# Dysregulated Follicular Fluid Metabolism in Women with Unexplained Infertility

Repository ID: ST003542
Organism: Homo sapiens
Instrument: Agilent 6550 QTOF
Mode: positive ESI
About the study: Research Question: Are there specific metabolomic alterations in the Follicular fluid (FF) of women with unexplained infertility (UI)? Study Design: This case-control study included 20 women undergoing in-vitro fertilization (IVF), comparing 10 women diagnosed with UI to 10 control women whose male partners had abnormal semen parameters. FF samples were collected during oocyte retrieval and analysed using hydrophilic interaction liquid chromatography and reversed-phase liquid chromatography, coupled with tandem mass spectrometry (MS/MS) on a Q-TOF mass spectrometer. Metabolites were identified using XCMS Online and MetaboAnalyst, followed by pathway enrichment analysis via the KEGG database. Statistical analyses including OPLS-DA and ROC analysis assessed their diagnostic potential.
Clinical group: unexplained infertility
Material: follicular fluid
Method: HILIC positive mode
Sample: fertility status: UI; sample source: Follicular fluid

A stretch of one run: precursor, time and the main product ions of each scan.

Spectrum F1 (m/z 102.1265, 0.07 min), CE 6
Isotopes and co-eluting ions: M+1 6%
100.0751   2
100.1107   1
102.1265   100

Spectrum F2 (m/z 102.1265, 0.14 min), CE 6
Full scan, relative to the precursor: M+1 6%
100.0731   2
100.0845   2
100.1120   1
102.1264   100

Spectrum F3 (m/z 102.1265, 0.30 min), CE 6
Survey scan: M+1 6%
100.0739   2
100.1097   2
102.1265   100

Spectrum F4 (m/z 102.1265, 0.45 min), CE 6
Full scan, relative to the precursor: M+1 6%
100.0744   2
102.1264   100

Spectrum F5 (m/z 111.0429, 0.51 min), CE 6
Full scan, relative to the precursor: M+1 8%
103.0506   1
106.0625   1
108.0009   1
108.0409   1
108.0668   2
108.0785   10
109.0498   4
109.0816   4
109.0993   2
111.0424   100

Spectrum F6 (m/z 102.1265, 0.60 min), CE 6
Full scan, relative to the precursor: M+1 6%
100.0737   1
100.1086   1
102.1263   100

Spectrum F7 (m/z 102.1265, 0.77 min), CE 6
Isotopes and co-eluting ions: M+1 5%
100.0742   1
102.1264   100

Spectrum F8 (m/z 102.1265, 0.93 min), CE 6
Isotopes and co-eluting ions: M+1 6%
100.0739   2
100.1101   1
102.1264   100

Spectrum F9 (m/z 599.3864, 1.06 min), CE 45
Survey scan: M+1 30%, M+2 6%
102.0900   4
174.0898   77
175.0928   5
192.1000   7
195.0633   100
196.0665   5
236.1259   7
365.1834   7
397.2088   8
448.1923   5

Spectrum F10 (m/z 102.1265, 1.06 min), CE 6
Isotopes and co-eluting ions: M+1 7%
100.0214   3
102.1264   100

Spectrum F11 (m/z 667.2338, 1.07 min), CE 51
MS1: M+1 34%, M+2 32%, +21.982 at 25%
123.1149   7
174.0891   53
175.0929   8
195.0627   100
196.0652   7
236.1261   8
365.1820   15
383.1367   10
397.2084   14
439.2000   11

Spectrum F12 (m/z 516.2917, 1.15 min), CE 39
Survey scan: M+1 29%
102.0900   100
103.0921   4
119.0835   43
133.0842   4
135.0777   8
256.2599   7
283.2577   6
381.2516   5
485.3526   5
511.3116   12

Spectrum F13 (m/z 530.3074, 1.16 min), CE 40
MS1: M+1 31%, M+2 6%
101.1052   8
102.0902   100
103.0933   6
116.1053   55
119.0840   29
120.0864   4
135.0786   8
146.1149   4
282.2758   11
311.2910   6

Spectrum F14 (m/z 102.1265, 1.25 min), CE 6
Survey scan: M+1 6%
100.0746   58
102.1267   100

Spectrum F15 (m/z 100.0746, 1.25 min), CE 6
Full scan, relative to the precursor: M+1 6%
100.0214   1
100.0745   100
100.1105   2

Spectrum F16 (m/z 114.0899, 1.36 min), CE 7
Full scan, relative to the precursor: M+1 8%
100.0741   2
107.0836   2
111.0425   40
111.0795   7
111.0889   6
112.0446   3
112.0762   4
112.0856   5
112.1103   2
114.0898   100

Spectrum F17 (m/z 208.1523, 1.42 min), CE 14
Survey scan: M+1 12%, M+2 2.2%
102.0902   97
103.0933   9
123.1143   5
134.0950   5
146.1158   20
159.0451   5
160.1097   10
202.1779   100
203.1808   16
208.1519   17

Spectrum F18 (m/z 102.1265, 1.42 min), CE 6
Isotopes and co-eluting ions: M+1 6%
100.0744   29
100.1105   3
102.1263   100

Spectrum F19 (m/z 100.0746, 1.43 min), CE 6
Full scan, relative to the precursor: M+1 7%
100.0180   1
100.0744   100
100.1096   5
100.3282   1

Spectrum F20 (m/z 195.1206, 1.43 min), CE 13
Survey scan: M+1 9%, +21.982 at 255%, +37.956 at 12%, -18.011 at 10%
102.0903   100
103.0931   5
123.1151   6
136.0380   3
146.1157   7

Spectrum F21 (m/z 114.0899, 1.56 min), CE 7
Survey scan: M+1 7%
100.9921   2
103.0530   2
108.0434   3
109.0751   2
111.0425   57
111.0776   6
111.0906   5
112.0457   5
112.0758   14
114.0896   100

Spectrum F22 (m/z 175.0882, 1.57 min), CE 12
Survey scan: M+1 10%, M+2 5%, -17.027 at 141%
112.0744   100
114.0893   13
129.0999   10
136.0383   8
158.0616   93
159.0630   9
171.1473   72
172.1514   7
172.1669   14
173.0754   15

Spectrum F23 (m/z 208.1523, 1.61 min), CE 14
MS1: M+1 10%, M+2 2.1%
102.0903   99
103.0932   10
123.1153   4
146.1160   7
160.1102   4
202.1784   100
203.1810   20
208.1526   7

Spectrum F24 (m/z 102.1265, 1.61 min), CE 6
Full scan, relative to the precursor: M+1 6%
100.0747   5
102.1265   100

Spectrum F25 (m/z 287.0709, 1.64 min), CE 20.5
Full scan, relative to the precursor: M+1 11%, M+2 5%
100.0743   5
102.0903   8
118.0840   4
135.0087   5
142.1211   9
160.1313   100
161.1344   9
279.1340   14
280.1352   5
287.0696   6

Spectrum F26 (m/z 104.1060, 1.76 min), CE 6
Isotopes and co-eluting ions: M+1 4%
102.0902   15
102.1265   38
104.1059   100

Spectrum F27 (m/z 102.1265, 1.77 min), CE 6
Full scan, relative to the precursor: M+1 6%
100.0740   3
100.0870   1
102.1266   100

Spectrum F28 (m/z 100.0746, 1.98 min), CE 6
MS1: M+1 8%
100.0744   100
100.1098   18

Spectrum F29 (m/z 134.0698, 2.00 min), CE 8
103.9540   7
108.0788   10
113.0804   9
126.0895   11
126.1263   5
130.1071   100
130.1569   29
131.1105   18
131.1608   6
134.0697   56

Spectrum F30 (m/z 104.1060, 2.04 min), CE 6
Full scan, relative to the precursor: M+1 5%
102.1260   1
104.1059   100

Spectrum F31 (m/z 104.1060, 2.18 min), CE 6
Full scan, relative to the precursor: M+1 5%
102.1260   2
104.1061   100

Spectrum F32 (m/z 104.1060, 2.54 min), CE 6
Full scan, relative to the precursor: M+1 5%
102.1268   1
104.1063   100

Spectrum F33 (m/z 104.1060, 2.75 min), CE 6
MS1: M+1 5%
102.1265   3
104.1059   100

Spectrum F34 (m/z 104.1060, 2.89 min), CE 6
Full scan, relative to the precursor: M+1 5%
102.1261   4
104.1060   100

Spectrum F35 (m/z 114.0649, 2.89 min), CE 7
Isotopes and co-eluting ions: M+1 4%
111.0405   1
114.0649   100

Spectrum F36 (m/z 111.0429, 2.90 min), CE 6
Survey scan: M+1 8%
107.0837   2
108.0791   13
109.0494   1
109.0763   4
111.0426   100

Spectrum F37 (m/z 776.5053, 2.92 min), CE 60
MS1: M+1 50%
114.0646   100
115.0689   5
124.9989   4
136.0463   6
138.9045   4
164.9186   4
184.0708   17
196.8624   4
198.8591   4
256.8177   4

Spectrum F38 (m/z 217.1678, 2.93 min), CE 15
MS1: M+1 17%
114.0645   100
115.0680   4
217.1672   9

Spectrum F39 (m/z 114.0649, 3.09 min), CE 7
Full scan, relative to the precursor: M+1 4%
114.0647   100
114.1047   3
114.1221   3

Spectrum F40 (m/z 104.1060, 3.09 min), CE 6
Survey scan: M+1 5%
102.1269   10
104.1062   100

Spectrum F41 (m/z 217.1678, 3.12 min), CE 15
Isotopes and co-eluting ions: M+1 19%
114.0647   100
115.0676   4
217.1676   3

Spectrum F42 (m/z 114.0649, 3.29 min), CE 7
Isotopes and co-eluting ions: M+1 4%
111.0442   1
114.0647   100

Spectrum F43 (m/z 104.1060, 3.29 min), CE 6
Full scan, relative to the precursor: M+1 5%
102.1264   14
104.1058   100

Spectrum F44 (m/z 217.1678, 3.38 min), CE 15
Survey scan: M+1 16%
114.0646   100
115.0674   5
217.1679   5

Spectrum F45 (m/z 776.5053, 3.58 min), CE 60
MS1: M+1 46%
102.0900   6
114.0643   100
116.1048   7
138.9041   6
184.0712   14
196.8628   8
198.8597   9
254.8210   10
256.8175   11
258.8152   6

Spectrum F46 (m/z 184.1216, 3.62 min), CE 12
100.0744   24
128.0688   100
129.0724   9
130.1566   3
136.0472   7
179.0837   3
180.0805   7

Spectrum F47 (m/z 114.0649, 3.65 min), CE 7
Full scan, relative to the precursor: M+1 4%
100.0744   2
111.0419   5
114.0651   100

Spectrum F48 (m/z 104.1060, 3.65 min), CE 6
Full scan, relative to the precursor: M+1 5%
102.1268   24
104.1060   100

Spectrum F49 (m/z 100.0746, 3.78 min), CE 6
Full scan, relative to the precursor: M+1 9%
100.0193   4
100.0748   100
100.1108   36

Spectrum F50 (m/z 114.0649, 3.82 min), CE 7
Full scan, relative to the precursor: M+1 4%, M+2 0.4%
100.0747   1
101.1041   1
103.9534   1
109.0749   1
111.0427   9
112.0485   4
112.0746   4
114.0647   100

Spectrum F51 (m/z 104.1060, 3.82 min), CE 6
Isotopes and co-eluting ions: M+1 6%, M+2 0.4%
102.1261   27
104.1059   100

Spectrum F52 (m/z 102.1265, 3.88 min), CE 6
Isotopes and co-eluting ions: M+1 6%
100.0749   5
100.1109   1
102.1264   100

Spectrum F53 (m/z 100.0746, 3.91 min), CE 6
100.0187   4
100.0461   1
100.0746   100
100.1106   18

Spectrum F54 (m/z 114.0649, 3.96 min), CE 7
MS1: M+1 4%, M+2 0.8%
100.0743   9
101.0761   1
111.0423   11
111.0882   1
112.0491   8
112.0758   3
112.1099   2
114.0646   100

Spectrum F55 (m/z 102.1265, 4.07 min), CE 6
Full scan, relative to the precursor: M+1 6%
100.0185   1
100.0818   3
100.1083   1
102.1265   100

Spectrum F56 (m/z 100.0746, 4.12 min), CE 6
100.0186   6
100.0389   4
100.0750   100
100.1101   32

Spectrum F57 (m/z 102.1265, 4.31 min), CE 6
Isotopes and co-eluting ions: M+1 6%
100.0756   1
100.0843   1
100.1091   2
102.1265   100

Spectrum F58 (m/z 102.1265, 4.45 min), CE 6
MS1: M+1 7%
100.0739   2
100.0840   1
100.1099   2
102.1266   100

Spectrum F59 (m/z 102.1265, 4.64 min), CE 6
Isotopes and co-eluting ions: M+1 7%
100.0377   1
100.0741   2
100.1107   2
102.1266   100

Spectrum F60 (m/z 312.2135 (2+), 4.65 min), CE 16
121.0998   32
147.0782   21
149.0938   30
249.1089   23
251.1248   53
308.1796   25
310.1986   100
312.2128   52
314.2296   54
320.1601   57

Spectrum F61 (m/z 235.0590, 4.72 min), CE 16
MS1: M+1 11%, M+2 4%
100.0745   3
118.0632   9
144.0787   15
146.0584   80
170.0577   4
188.0685   100
189.0719   5

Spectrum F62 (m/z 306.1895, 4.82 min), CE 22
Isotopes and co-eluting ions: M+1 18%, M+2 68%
115.0845   5
121.0986   9
144.0784   5
146.0582   30
147.0777   6
149.0936   9
167.1045   8
188.0680   100
189.0716   15
251.1246   8

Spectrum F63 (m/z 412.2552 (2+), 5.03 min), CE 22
113.1058   58
115.0848   31
130.1324   59
238.1069   39
324.1914   33
394.2433   100
395.2479   29
405.2132   31
406.2428   42
408.2599   31

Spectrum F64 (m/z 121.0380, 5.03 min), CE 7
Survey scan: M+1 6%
101.1079   3
112.1104   4
117.0548   7
118.0631   100
118.0845   50
119.0656   6
119.0876   4
121.0378   81

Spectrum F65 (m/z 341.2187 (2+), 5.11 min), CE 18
104.1174   26
113.1055   40
115.0847   24
130.1322   95
238.1075   66
322.3431   23
334.1749   46
336.1551   28
341.2179   100
350.1705   69

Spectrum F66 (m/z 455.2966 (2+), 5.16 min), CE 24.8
113.1057   70
115.0852   59
130.1322   84
238.1077   58
254.1623   74
281.1494   59
448.2519   50
449.2828   49
450.2102   89
465.2811   100

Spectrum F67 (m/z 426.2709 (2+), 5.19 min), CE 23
113.1058   33
129.1008   27
130.1326   41
141.1009   16
212.8484   15
238.1081   31
281.1498   21
408.2593   15
434.2364   100
435.2390   26

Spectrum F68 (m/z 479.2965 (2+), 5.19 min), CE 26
113.1059   79
115.0851   47
130.1325   80
238.1078   52
266.1024   29
281.1504   48
465.2808   100
466.2846   41
477.2780   99
479.2945   60

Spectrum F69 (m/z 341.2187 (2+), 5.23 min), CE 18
104.1168   19
113.1057   58
130.1321   100
238.1076   56
251.0544   64
331.0877   25
334.1769   22
336.1551   27
341.2182   91
350.1697   44

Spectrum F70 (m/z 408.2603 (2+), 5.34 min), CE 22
113.1063   55
115.0851   31
130.1324   60
238.1079   37
324.1911   22
394.2443   100
395.2463   25
405.2118   26
406.2416   45
408.2594   37

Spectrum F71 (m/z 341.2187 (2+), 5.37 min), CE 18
104.1170   27
113.1059   57
130.1322   98
238.1075   47
251.0540   46
331.0881   24
334.1750   33
336.1559   36
341.2180   100
350.1707   85

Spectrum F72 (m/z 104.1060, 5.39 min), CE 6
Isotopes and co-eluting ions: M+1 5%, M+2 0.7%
101.1044   2
102.0525   4
102.0909   2
102.1264   42
104.1058   100

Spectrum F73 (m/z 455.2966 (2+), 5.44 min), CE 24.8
113.1059   100
115.0848   86
129.1009   40
130.1321   36
143.0800   52
212.8494   50
238.1079   52
254.1628   45
266.1034   53
281.1512   33

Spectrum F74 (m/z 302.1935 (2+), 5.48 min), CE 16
102.0902   100
113.1058   8
115.0849   7
123.1150   31
145.0479   11
202.1042   16
297.1447   9
302.1926   71
304.2087   46
308.1616   7

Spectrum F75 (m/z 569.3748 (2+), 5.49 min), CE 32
113.1060   93
133.0840   44
141.1007   50
143.0800   93
196.8746   51
212.8487   100
238.1080   42
266.1030   49
282.2753   51
314.7966   41

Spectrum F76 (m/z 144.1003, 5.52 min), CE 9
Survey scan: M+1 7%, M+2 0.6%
144.1003   100
144.1449   4
144.1642   3

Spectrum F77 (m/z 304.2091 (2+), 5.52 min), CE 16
102.0900   100
103.0934   8
113.1057   4
123.1151   31
144.1000   4
145.0466   5
202.1050   5
297.1453   4
302.1928   62
304.2088   36

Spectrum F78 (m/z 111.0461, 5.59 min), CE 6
100.0744   100
101.0789   72
102.0545   71
103.9510   31
106.0483   40
107.0835   46
108.0803   63
109.0095   31
109.0380   37
109.0740   100

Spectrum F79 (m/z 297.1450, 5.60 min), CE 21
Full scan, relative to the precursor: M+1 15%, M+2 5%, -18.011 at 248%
102.0902   100
103.0931   5
123.1150   29
128.1052   5

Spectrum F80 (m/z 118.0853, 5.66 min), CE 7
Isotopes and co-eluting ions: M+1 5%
118.0851   100
118.1264   5
118.1439   4

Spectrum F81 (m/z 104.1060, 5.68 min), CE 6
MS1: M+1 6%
102.0536   13
102.0882   8
102.1264   26
104.1056   100

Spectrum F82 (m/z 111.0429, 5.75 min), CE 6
102.0532   30
103.0611   15
111.0438   100

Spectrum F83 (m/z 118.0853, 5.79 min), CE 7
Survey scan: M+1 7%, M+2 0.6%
118.0858   100
118.1437   4

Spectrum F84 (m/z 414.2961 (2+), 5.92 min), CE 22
113.1056   44
115.0851   32
126.1261   63
130.1328   37
140.0659   35
322.3438   100
394.2433   33
405.2116   27
406.2415   60
407.1891   28

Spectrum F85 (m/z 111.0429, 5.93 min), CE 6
100.0737   4
102.0533   7
106.0374   5
107.0700   3
108.0780   12
109.0726   6
109.0834   4
111.0429   100

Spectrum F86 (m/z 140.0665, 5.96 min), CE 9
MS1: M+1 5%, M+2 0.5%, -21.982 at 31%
126.1112   1
140.0665   100

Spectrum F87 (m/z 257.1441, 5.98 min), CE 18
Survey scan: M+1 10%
130.1327   4
140.0660   100
141.0687   7
186.9098   9
255.2254   6

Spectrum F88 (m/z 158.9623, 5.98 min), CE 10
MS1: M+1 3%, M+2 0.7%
103.0499   10
111.0424   19
112.0503   18
112.0768   7
114.0478   8
114.0999   7
116.0462   12
120.0788   40
156.0398   100
157.1405   12

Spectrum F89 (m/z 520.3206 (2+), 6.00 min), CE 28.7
113.1051   25
115.0847   10
140.0659   10
186.9092   23
254.8965   37
322.8853   11
505.2718   27
506.2740   10
508.3248   17
520.3200   100

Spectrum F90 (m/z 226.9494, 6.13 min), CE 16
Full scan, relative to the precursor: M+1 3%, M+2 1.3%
100.0742   35
136.1084   9
142.9438   24
158.9620   21
164.9277   100
174.0438   8
176.0661   24
216.0607   11
217.0648   16
225.1273   11

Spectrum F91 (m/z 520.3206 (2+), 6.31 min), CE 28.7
113.1059   27
115.0851   16
130.1322   45
176.0636   16
186.9100   22
254.8966   44
328.8481   17
505.2742   18
511.3740   16
520.3194   100

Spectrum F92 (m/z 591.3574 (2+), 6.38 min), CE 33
113.1058   62
115.0847   27
130.1320   67
156.1473   34
254.8970   27
281.1507   17
328.8491   21
576.3095   26
577.3779   21
591.3570   100

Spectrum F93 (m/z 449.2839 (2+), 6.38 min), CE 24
113.1060   62
115.0849   30
130.1325   47
156.1472   18
238.1085   25
254.8960   19
328.8479   19
437.2871   25
440.3387   33
449.2839   100

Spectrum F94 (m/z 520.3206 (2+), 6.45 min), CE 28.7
113.1057   99
115.0850   59
129.1015   22
130.1323   100
156.1478   33
238.1081   39
266.1020   23
505.2733   26
511.3745   27
520.3211   91

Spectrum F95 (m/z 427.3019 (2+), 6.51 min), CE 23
113.1060   39
130.1323   44
238.1071   52
266.1028   50
419.1903   100
421.2061   61
422.2391   43
427.3004   37
431.1883   56
434.2386   59

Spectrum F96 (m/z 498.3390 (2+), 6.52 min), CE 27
113.1058   51
115.0849   67
130.1323   46
238.1075   49
266.1023   63
490.2255   100
492.2422   43
502.2249   63
504.2420   45
505.2745   60

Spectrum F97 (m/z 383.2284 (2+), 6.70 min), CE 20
115.0851   15
164.9275   18
238.1074   14
281.1506   18
376.1474   100
377.1506   20
379.1976   35
388.1468   19
391.1955   60
393.2124   30

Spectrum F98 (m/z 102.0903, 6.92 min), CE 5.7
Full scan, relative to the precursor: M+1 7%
100.1108   2
102.0903   100

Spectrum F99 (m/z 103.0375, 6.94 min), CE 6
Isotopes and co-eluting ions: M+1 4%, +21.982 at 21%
100.1088   11
101.0306   10
103.0380   100

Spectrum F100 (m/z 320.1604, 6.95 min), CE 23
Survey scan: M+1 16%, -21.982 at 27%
103.0374   4
125.0941   4
162.1102   100
163.1133   7
164.9277   5
320.1597   13
